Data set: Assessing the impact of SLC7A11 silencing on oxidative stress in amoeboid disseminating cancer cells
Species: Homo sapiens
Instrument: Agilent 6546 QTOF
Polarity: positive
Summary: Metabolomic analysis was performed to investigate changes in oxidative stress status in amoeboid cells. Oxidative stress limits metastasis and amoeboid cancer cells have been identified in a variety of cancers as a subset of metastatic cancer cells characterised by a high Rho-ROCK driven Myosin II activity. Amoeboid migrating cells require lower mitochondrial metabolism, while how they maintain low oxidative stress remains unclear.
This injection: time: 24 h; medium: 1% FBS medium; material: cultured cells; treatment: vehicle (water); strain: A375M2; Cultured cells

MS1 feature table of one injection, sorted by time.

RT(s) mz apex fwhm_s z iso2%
1143 149.031 8.3e3 36 - -
1143 333.314 5.8e3 50 - -
1144 504.278 2.1e4 6 1 -
1144 571.361 1.2e4 134 1 -
1144 315.137 8.6e3 4 - -
1144 1112.710 6.2e3 25 - -
1145 435.170 2.1e4 5 1 -
1145 470.366 1.9e4 6 1 -
1145 369.382 1.2e4 18 1 -
1145 475.322 8.6e3 8 - -
1145 457.152 7.4e3 5 - -
1145 265.178 7.1e3 5 - -
1146 607.240 6.1e3 5 - -
1147 399.215 6.3e3 6 - -
1148 426.340 2.1e4 8 1 -
1148 431.296 1.8e4 6 1 -
1148 540.423 1.8e4 4 - -
1148 587.385 6.2e3 25 - -
1149 327.076 1.3e4 6 - -
1149 472.227 6.7e3 5 - -
1150 556.454 2.7e4 6 1 -
1150 382.314 2.6e4 7 1 -
1150 365.288 1.8e4 6 1 -
1150 200.200 9.7e3 6 - -
1150 1052.801 8.7e3 6 1 -
1150 241.177 5.8e3 5 - -
1151 207.116 1.3e4 6 1 -
1151 539.316 6.3e3 7 - -
1152 321.262 2.5e4 6 1 -
1152 299.218 2.4e4 6 1 -
1152 277.236 1.1e4 6 - -
1152 338.288 9.8e3 6 - -
1152 255.192 9.2e3 7 - -
1153 557.294 6.7e3 4 - -
1154 324.194 1.9e4 5 - -
1155 590.453 1.7e4 49 - -
1156 221.116 1.6e4 7 - -
1156 388.358 7.9e3 36 - -
1156 232.111 7.4e3 5 - -
1156 277.178 6.2e3 9 - -
1156 592.339 5.9e3 29 - -
1157 584.471 1.1e4 26 - -
1158 400.376 2.2e4 5 1 15
1158 465.243 1.4e4 5 - -
1159 116.052 3.3e4 7 - -
1159 362.972 2.2e4 7 - -
1159 600.480 1.5e4 5 1 -
1159 641.311 1.3e4 15 1 -
1159 659.021 9.3e3 6 - -
1159 279.231 8.1e3 13 - -
1159 211.961 6.8e3 6 - -
1159 460.288 6.4e3 4 - -
1160 576.463 1.8e4 41 1 13
1160 843.365 8.3e3 7 1 -
1160 297.241 7.6e3 9 - -
1160 604.493 6.8e3 35 1 -
1160 409.217 6.1e3 7 - -
1160 497.220 5.9e3 5 - -
1161 451.228 1.7e4 5 1 -
1161 446.272 9.5e3 5 - -
1161 591.456 7.4e3 37 - -
1161 475.236 7.3e3 5 - -
1162 345.207 7.7e3 30 - -
1162 476.305 6.4e3 9 - -
1162 560.468 5.9e3 21 - -
1163 225.147 1.2e4 49 - -
1163 391.403 6.3e3 7 - -
1164 327.155 1.6e4 11 1 -
1164 241.121 6.4e3 5 - -
1164 534.414 5.8e3 5 - -
1165 329.152 3.5e4 5 1 -
1165 267.171 3.2e4 6 1 -
1165 131.048 2.4e4 5 - -
1165 211.108 1.8e4 6 - -
1165 103.054 1.7e4 6 - -
1165 865.537 1.6e4 6 1 23
1165 444.403 1.4e4 6 1 -
1165 105.033 1.4e4 6 - -
1165 367.108 1.0e4 5 - -
1165 881.530 9.7e3 6 1 -
1165 155.046 8.4e3 6 - -
1165 213.126 6.6e3 5 - -
1165 305.172 6.1e3 11 - -
1165 534.445 6.0e3 4 - -
1165 243.134 5.9e3 9 - -
1167 476.304 6.9e3 81 - -
1168 143.085 6.1e3 7 - -
1168 389.381 5.8e3 28 - -
1169 219.173 2.5e4 6 1 -
1169 291.193 6.0e3 12 - -
1170 564.355 7.2e3 15 - -
1170 435.196 6.5e3 5 - -
1170 570.470 6.4e3 15 - -
1170 499.222 6.2e3 5 - -
1172 419.202 8.6e3 9 - -
1172 285.093 6.7e3 6 - -
1172 1069.807 5.7e3 10 1 -
1172 795.542 5.5e3 25 - -
1172 341.285 5.5e3 29 - -
1173 388.383 3.6e4 26 1 -
1173 359.198 2.5e4 5 - -
1173 649.319 6.4e3 5 - -
1174 433.175 1.4e4 5 - -
1174 189.126 9.6e3 7 - -
1174 455.157 7.3e3 5 - -
1174 119.085 7.2e3 7 - -
1174 627.337 6.7e3 5 - -
1174 435.173 5.7e3 4 - -
1175 640.585 2.4e4 35 - -
1175 493.238 1.5e4 7 1 -
1175 488.282 6.1e3 6 - -
1176 249.183 3.6e4 5 1 -
1176 584.484 2.9e4 6 1 -
1176 567.275 2.1e4 7 1 -
1177 352.244 3.1e4 6 1 -
1177 562.319 1.8e4 6 - -
1177 270.241 1.5e4 5 - -
1177 330.262 1.4e4 6 - -
1178 716.548 6.3e3 24 1 -
1179 465.244 2.6e4 5 1 -
1179 556.400 6.4e3 10 - -
1179 318.239 6.2e3 6 - -
1179 460.288 6.1e3 4 - -
1180 556.273 3.5e4 5 1 -
1180 964.716 5.6e3 6 - -
1181 235.132 1.8e4 10 1 -
1181 219.137 9.0e3 8 - -
1181 322.236 8.8e3 8 - -
1181 577.201 8.2e3 4 - -
1181 115.054 7.7e3 10 - -
1181 117.069 7.5e3 9 - -
1181 571.376 5.7e3 27 - -
1182 175.111 2.5e4 7 - -
1182 575.332 1.6e4 6 1 -
1182 165.054 1.5e4 6 - -
1182 435.197 1.3e4 5 - -
1182 105.069 1.2e4 7 - -
1182 222.129 8.6e3 6 - -
1182 137.059 6.3e3 6 - -
1182 146.071 5.8e3 6 - -
1182 259.168 5.8e3 9 - -
1183 133.101 1.4e4 8 - -
1183 460.412 1.0e4 6 - -
1184 607.241 2.0e4 6 1 -
1184 505.396 8.3e3 4 - -
1184 585.258 7.9e3 4 - -
1184 840.563 6.3e3 5 1 -
1184 419.434 6.3e3 7 - -
1185 483.413 2.7e4 5 1 -
1185 964.707 7.2e3 17 1 -
1186 340.392 3.7e4 7 1 -
1186 728.515 6.6e3 38 - -
1187 365.113 1.3e4 5 - -
1187 381.144 1.3e4 6 1 -
1187 792.562 7.2e3 7 - -
1188 499.222 1.7e4 5 1 -
1188 147.080 1.1e4 5 - -
1188 796.537 9.0e3 5 1 53
1188 612.553 7.8e3 19 1 -
1190 748.537 9.1e3 6 1 -
1191 479.259 2.6e4 5 1 -
1191 752.513 1.1e4 6 1 -
1191 474.304 6.8e3 5 - -
1191 753.494 6.8e3 7 - -
1191 757.467 6.3e3 4 - -
1191 366.153 6.0e3 4 - -
1192 437.191 2.3e4 5 - -
1192 327.215 1.0e4 5 - -
1192 458.284 8.9e3 5 1 -
1193 709.468 9.6e3 6 - -
1193 497.211 7.5e3 4 - -
1194 467.225 3.5e4 5 1 -
1194 1019.605 1.6e4 6 1 33
1194 512.283 1.5e4 5 - -
1194 526.275 1.3e4 5 - -
1194 708.486 1.1e4 6 - -
1194 704.512 9.9e3 7 1 -
1194 565.296 9.7e3 5 1 -
1194 713.440 8.9e3 5 1 -
1195 530.421 1.1e4 4 - -
